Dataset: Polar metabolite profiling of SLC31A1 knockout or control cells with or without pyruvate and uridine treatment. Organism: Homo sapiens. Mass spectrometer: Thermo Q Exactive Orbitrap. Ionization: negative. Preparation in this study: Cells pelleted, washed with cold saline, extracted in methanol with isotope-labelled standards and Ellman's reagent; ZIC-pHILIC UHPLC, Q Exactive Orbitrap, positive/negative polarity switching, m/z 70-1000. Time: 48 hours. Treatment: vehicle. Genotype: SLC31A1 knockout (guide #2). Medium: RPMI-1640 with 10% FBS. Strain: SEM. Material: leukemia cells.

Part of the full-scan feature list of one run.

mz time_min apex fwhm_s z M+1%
153.959 2.99 9.6e4 7 - -
99.045 2.99 8.9e4 18 - -
393.988 2.99 7.3e4 15 - -
332.006 3.01 1.6e5 22 - -
454.969 3.01 1.5e5 30 - -
166.999 3.02 4.3e5 24 - -
227.021 3.02 2.9e5 27 - -
153.988 3.02 2.4e5 12 - -
145.051 3.02 1.4e5 13 - -
194.007 3.02 1.1e5 12 - -
230.995 3.02 8.1e4 7 - -
307.962 3.02 8.0e4 6 - -
404.930 3.04 1.3e5 13 - -
374.245 3.04 1.1e5 4 - -
382.973 3.04 4.2e5 24 - -
152.983 3.04 2.6e5 7 - -
414.919 3.04 2.5e5 22 - -
269.031 3.04 2.1e5 16 - -
94.996 3.04 2.1e5 9 - -
341.099 3.04 1.5e5 7 - -
381.013 3.04 1.4e5 10 - -
177.997 3.04 1.4e5 16 - -
408.981 3.04 1.3e5 9 - -
672.911 3.04 1.3e5 13 - -
199.960 3.04 1.1e5 6 - -
224.986 3.04 1.1e5 6 - -
170.992 3.04 1.1e5 6 - -
201.982 3.04 1.0e5 6 - -
142.051 3.04 8.4e4 6 - -
323.983 3.04 8.3e4 7 - -
296.956 3.04 7.5e4 4 - -
380.057 3.06 7.8e4 9 - -
135.030 3.07 1.2e6 22 - -
89.024 3.07 1.2e6 16 - -
117.019 3.07 1.0e6 16 - -
161.009 3.07 6.1e5 15 - -
71.014 3.07 3.7e5 16 - -
171.030 3.07 3.2e5 15 - -
98.025 3.07 1.9e5 42 - -
125.997 3.07 1.5e5 6 - -
